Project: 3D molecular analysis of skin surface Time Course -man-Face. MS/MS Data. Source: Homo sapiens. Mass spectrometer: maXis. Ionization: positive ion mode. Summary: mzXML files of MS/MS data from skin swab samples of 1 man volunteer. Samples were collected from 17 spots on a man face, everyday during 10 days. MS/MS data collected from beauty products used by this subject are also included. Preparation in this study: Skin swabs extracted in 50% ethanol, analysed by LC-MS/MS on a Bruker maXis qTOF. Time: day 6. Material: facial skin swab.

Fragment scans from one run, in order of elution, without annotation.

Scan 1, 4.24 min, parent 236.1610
Large: 140.9165, 175.1459, 179.1539, 183.1209, 207.1473, 216.1518, 219.2116, 234.0468. Medium: 161.1302.

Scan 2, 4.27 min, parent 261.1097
Large: 261.1099. Medium: 74.9243, 169.9824, 209.0452, 212.1819, 245.1210, 245.1524, 249.1101, 257.1592, 258.9753. Small: 80.9393, 136.0451, 176.2170, 180.0207, 201.1529, 223.9965, 226.2151, 232.1810, 241.7487, 243.2301, 244.1373, 258.8536, 259.0266, 259.1579, 259.1963.

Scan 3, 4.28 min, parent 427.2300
Large: 427.2314. Medium: 131.0838, 159.1105, 160.1767, 174.9932, 272.1882, 315.2254, 317.9841, 321.1256, 327.1454, 358.8779, 359.1457, 365.1906, 412.3181, 415.7361, 425.2206. Small: 117.0950, 211.0904, 230.9695, 234.1900, 239.1255, 245.1304, 315.1759, 340.3947, 347.0883, 369.1225, 376.1957, 391.2558, 398.3939, 398.8986, 399.8134, 399.8731, 403.9749, 407.3823, 420.8731, 425.2816.

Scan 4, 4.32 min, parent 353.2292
Large: 353.2319. Medium: 351.2150. Small: 97.0632, 135.1135, 143.1033, 144.0931, 145.0983, 148.0888, 152.9527, 157.9128, 161.1329, 167.8433, 176.1167, 184.0486, 202.9438, 206.8468, 209.7653, 221.1224, 231.1784, 233.9708, 241.0623, 257.1147, 259.0234, 267.1584, 268.1515, 279.1774, 285.1752, 288.9249, 299.1286, 304.1685, 318.2079, 319.2276, 320.6944, 333.1776, 339.0009, 351.1270.

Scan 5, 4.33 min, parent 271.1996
Large: 220.1173, 225.1150, 229.2151, 252.1812, 253.1821, 271.2015. Medium: 91.0512, 100.0846, 177.1218, 210.2267, 211.1685, 211.1888, 215.1815, 223.1246, 251.1657, 252.9067, 269.1693, 269.2509.

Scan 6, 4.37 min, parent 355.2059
Large: 353.2305. Medium: 219.0792, 278.0613, 280.2227, 297.1973, 314.1629, 330.2416, 339.1733. Small: 210.0162.

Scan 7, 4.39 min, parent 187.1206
Large: 136.1636, 163.1056, 187.1208. Medium: 109.0727, 118.9611, 141.0938, 169.1118, 170.1149, 185.1113.

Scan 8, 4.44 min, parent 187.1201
Large: 187.1210. Medium: 128.0459, 141.0891, 163.1096, 171.1054, 178.9782.

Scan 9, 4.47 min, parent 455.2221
Large: 455.2260. Medium: 108.0896, 124.0884, 177.0847, 195.0687, 229.0981, 231.2511, 239.1232, 246.8380, 291.2028, 292.1069, 326.1888, 337.2260, 342.2371, 349.1867, 388.2305, 394.9060, 453.2000, 453.2519. Small: 228.7458, 237.1078, 237.2580, 240.1331, 241.1396, 287.1246, 293.3021, 335.0913, 413.2565, 436.2119, 452.2863, 453.3154.

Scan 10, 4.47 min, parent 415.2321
Large: 111.9853, 209.1546, 215.0677, 221.0514, 227.1322, 255.0890, 269.0942, 288.2250, 297.1321, 316.1202, 317.3081, 341.2143, 346.0955, 358.9686, 379.2169, 397.2112, 399.3084, 413.0542, 413.1958, 413.2595, 415.2322. Medium: 214.1085, 229.0907, 291.0669, 335.9480, 413.3495.

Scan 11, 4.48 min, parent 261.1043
Large: 171.1184, 179.0448, 216.9252, 223.1158, 227.1892, 229.1012, 242.1110, 243.1123, 252.1255, 259.0811, 259.1324.

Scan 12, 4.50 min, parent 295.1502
Large: 131.0542, 207.9331, 295.1496. Medium: 119.0870, 151.1440, 160.1315, 176.0797, 179.1086, 179.7858, 190.0450, 214.0066, 235.1474, 252.1697, 256.1231, 259.1708, 271.1779, 277.1095, 293.1686, 293.2137. Small: 175.9503.

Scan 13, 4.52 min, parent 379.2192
Large: 119.0719, 156.9963, 185.0058, 247.1259, 250.1732, 258.8091, 295.2039, 296.1964, 311.1892, 312.1378, 315.8586, 316.1982, 337.3322, 341.2475, 351.2242, 377.2112. Medium: 163.0639, 284.9838, 336.3825, 358.2678.

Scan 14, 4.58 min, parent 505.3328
Large: 505.3333. Medium: 183.0698, 249.1888, 267.1877, 360.1574, 386.8553, 393.2072, 463.3112, 486.2287, 503.2935. Small: 77.0235, 104.1369, 167.0887, 236.2536, 259.1100, 278.1508, 281.1463, 319.1459, 352.8970, 356.2325, 380.1360, 391.9531, 392.8441, 396.1608, 402.3647, 406.1262, 439.2309, 451.2541, 459.1224, 467.2480, 490.2879.

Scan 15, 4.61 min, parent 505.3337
Large: 505.3348. Medium: 421.2412, 446.0354, 455.5346, 469.6692, 474.8030, 503.3097. Small: 219.0970, 233.1680, 250.1764, 277.1726, 291.1690, 297.2009, 299.8694, 306.1470, 311.2243, 324.1755, 368.8859, 375.2124, 393.1403, 427.0699, 435.1612, 439.3312, 446.3003, 457.0609, 467.2482, 487.7398, 488.3598, 491.4214, 494.3598, 495.2939, 496.4108, 502.2635, 503.2587.

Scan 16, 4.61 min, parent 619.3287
Large: 113.0600, 457.2848, 619.3311. Medium: 203.0546, 246.9163, 248.0999, 249.9089, 250.1701, 264.1482, 317.1722, 347.0924, 365.1036, 373.1988, 386.0339, 387.1061, 393.2074, 443.2194, 444.2298, 447.2637, 457.3503, 458.2796, 483.1749, 484.0853, 499.2795, 505.3147, 506.5995, 533.6914, 561.3381, 581.3801, 603.3664, 614.5989, 615.6652, 617.3107, 617.3453.

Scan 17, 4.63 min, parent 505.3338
Large: 505.3323. Medium: 94.0033, 160.1239, 189.0942, 206.0947, 219.0998, 249.1700, 250.1732, 265.1745, 279.2074, 297.2351, 302.8995, 313.2252, 320.9226, 336.2473, 338.7446, 340.8578, 354.2406, 361.7153, 363.2159, 371.1407, 373.0949, 375.2778, 388.2149, 389.2747, 391.1616, 393.1954, 434.7210, 444.2380, 471.9016, 486.2068, 501.2737, 502.2634, 502.3035, 503.2583, 503.3076.

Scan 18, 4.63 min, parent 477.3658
Large: 250.1761, 251.1802. Medium: 110.0602, 110.0748, 203.0999, 231.8781, 247.1602, 248.1531, 253.0524, 272.8653, 301.1804, 303.1559, 311.1645, 329.8439, 388.2306, 414.2039, 416.2763, 435.1901, 456.1421, 458.2188, 475.1628, 475.3060, 475.3450. Small: 166.0946, 251.2572, 396.9773, 401.6703, 415.2698, 459.2419.

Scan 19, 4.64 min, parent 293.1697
Large: 147.8854, 238.2186, 252.8593, 257.1307, 293.1689. Medium: 82.0047, 93.0678, 100.0826, 123.0419, 125.0681, 183.1022, 227.1293, 233.0858, 235.1261, 246.0913, 259.1324, 267.2333, 273.1876, 273.2238, 274.1753, 275.9909, 291.1538, 291.2232.

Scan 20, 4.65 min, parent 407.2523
Large: 405.2417, 407.2474. Medium: 107.0883, 139.0445, 156.9189, 183.1182, 184.0621, 195.0297, 281.1795, 297.0427, 341.2141, 387.2310, 388.1989, 404.2762. Small: 139.0632, 270.9779, 345.2775, 365.1793, 398.0166, 405.1559.

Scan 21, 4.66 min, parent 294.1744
Large: 81.0970, 106.0692, 123.0430, 151.0828, 167.0938, 211.1193, 226.9611, 255.1334, 267.2472, 282.2251, 292.2122. Medium: 127.0725, 239.8031, 247.1663, 272.2867.

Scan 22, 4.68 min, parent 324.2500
Large: 324.2502. Medium: 97.1004, 105.0018, 147.0780, 166.1021, 242.0737, 263.2074, 265.1094, 286.0697, 308.2535, 314.0815. Small: 229.1823, 279.1008, 279.9792, 285.9688, 286.2684, 288.1910, 289.1920, 301.1455, 304.2724, 322.1904.

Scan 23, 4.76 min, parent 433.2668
Large: 365.2800. Medium: 129.0025, 133.0990, 143.0866, 159.1180, 219.1025, 226.9551, 229.1401, 240.2308, 255.2287, 263.1557, 280.1524, 283.1385, 291.0633, 291.1931, 308.2884, 311.0939, 313.2213, 322.8541, 324.1786, 365.3351, 366.1649, 366.2717, 367.2968, 371.2591, 372.2454, 373.0753, 380.2908, 392.1183, 404.1468, 410.9652, 412.2210, 431.2513. Small: 309.1102, 368.3427, 413.2076.

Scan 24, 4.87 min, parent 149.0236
Large: 133.9660, 135.0348, 149.0225. Medium: 93.0312, 106.9956, 121.0213, 121.0410, 128.9912, 134.0997, 146.9742.

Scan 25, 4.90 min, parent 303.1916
Large: 240.2319, 301.2854. Medium: 241.2337. Small: 82.9880, 97.1024, 104.8836, 109.1038, 113.0620, 123.8999, 130.8537, 209.0796, 217.8405, 225.9846, 239.2239, 240.2723, 242.2192, 242.2533, 243.2238, 245.0825, 263.2009, 267.2070, 272.0404, 274.1091, 280.1558, 297.1558, 301.2137.

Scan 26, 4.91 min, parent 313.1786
Large: 313.1829. Medium: 95.0521, 121.1002, 134.9886, 180.1356, 197.1982, 235.1138, 238.2277, 241.0870, 249.1730, 250.1793, 250.2580, 254.0759, 257.8236, 271.2664, 278.2337, 280.2679, 281.2596, 283.1219, 287.8162, 295.2250, 298.2870, 311.1783, 311.2205, 311.2521. Small: 162.9672, 195.0964, 233.1921, 295.1899.

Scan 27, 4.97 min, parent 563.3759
Large: 563.3737. Medium: 246.1412, 338.2603, 387.9091, 398.8989, 430.4284, 465.2883, 507.3432, 510.0365, 547.7510, 561.3351. Small: 136.8728, 185.1547, 200.1523, 218.1170, 220.1174, 227.9669, 253.9809, 269.9536, 277.1494, 285.1417, 288.9283, 291.1960, 338.1039, 345.1816, 362.9163, 365.2366, 387.2115, 400.8491, 405.2563, 440.2242, 477.2736, 486.2595, 489.3145, 505.8380, 561.2504.

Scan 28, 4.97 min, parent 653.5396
Large: 338.2669. Medium: 133.1002, 158.0629, 159.1533, 208.0996, 213.1544, 221.9757, 245.1274, 267.0641, 271.7027, 283.1756, 296.1312, 324.2220, 335.1460, 335.2189, 337.0941, 337.6648, 338.1112, 338.8948, 339.2026, 339.2751, 343.2689, 356.2362, 359.2176, 364.1799, 365.1301, 423.1467, 463.2556, 473.2775, 535.3799, 552.2926, 589.4410, 592.3632, 602.1202, 633.3710, 650.1097.

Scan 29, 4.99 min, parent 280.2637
Large: 280.2674. Medium: 85.0974, 119.0893, 125.0569, 193.1222, 199.9412, 225.0225, 247.2385, 248.2441, 250.2614, 255.1241, 262.8107, 264.1902, 278.1377, 278.1808, 278.2505. Small: 205.1900, 265.2977.

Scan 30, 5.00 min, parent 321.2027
Large: 321.2040. Medium: 181.1174, 191.1085, 203.1042, 209.1231, 235.8501, 250.1733, 259.1710, 262.1530, 273.1219, 281.1832, 310.8663, 318.3182, 319.1867. Small: 149.1930, 176.1168, 204.1081, 205.1160, 208.0308, 209.2066, 262.2142, 275.1650, 282.0683, 283.2662, 301.1771.

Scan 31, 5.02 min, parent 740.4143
Large: 738.8840, 740.4161. Medium: 240.9142, 250.1638, 286.2823, 297.8738, 329.1865, 355.2341, 369.1841, 375.2240, 380.2487, 384.9866, 418.8672, 422.0790, 427.1357, 437.2562, 445.3086, 451.2713, 476.1744, 507.2762, 522.0995, 569.2975, 576.0704, 653.1736, 660.0637, 660.3501, 677.3875, 687.3696, 692.2362, 716.3738, 725.1796, 730.3500, 737.4240, 738.4242.

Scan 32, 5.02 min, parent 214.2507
Large: 214.2531. Medium: 125.9891, 170.1955, 177.1643, 189.0697, 195.1216, 195.1494. Small: 181.2219.

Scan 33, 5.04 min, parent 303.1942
Large: 240.2328, 241.2399, 301.2832, 303.1964. Medium: 87.9334, 109.0998, 142.0530, 234.1537, 261.0070, 263.0270, 268.2625, 282.1652, 299.9935, 301.1414, 301.1771.

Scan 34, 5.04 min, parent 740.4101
Large: 150.0548, 227.1474, 262.0112, 287.1652, 297.2146, 311.9621, 328.0825, 329.1504, 349.1349, 362.9240, 365.2101, 385.8423, 399.2132, 403.1478, 407.1458, 449.2020, 449.2695, 467.1536, 477.2913, 504.2549, 557.2996, 581.1931, 607.3280, 652.3041, 669.9282, 678.3617, 685.3777, 716.3791, 722.4702, 736.8945, 738.2674, 738.4041. Medium: 729.3446, 737.1376, 737.3754, 737.4835.

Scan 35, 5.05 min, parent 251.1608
Large: 222.2099, 251.1636. Medium: 121.0235, 158.9650, 208.1570, 209.1345, 234.9479, 237.2273, 249.0882, 249.1577. Small: 133.0945.

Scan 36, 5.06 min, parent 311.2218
Large: 117.0757, 125.1014, 133.8210, 144.1098, 207.8384, 238.1970, 245.0744, 265.2522, 271.2599, 285.2693, 291.1925, 292.9034, 293.1998, 309.1349, 309.1645, 309.2072, 309.2434. Medium: 126.9851, 157.1783, 223.2793, 238.2892, 274.0335, 276.2256, 277.2221, 308.3062.

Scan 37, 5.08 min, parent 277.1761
Large: 125.1014, 137.1313, 173.0477, 195.9173, 197.7743, 199.2043, 219.1056, 236.1250, 246.9411, 250.0817, 255.1302, 269.2149, 275.1164, 275.1548. Medium: 158.8044, 199.9100, 274.8842, 275.2076.

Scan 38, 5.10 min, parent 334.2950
Large: 334.2936. Medium: 75.9269, 212.9046, 219.0851, 221.1165, 222.1566, 243.1434, 245.2365, 251.1279, 272.2376, 277.1360, 280.2600, 289.9001, 295.1046, 295.1935, 298.2688, 299.8830, 303.7209, 306.7600, 315.1655, 316.2819, 317.2784, 319.3557, 332.1178, 332.3137. Small: 235.1963, 296.1586, 316.3574, 316.8602, 321.2257, 331.7261, 331.8131.

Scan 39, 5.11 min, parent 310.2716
Large: 310.2719. Medium: 121.0980, 151.1122, 153.0980, 176.0164, 196.1320, 201.1474, 209.1633, 210.8072, 229.1915, 241.0654, 244.1282, 245.0744, 265.1699, 275.2045, 291.2028, 293.2111, 294.1992, 301.9995, 308.1071, 308.1360, 308.2188. Small: 76.0900, 265.0870, 291.1790.

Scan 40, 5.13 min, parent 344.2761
Large: 344.2778. Medium: 151.9722, 191.0837, 227.0213, 227.1413, 233.1469, 262.0884, 285.1998, 287.2077, 305.3152, 324.2937, 326.1888, 329.0022, 333.3522, 342.3071. Small: 226.1495, 240.2325, 276.9341, 287.0606, 287.1718, 304.2207.
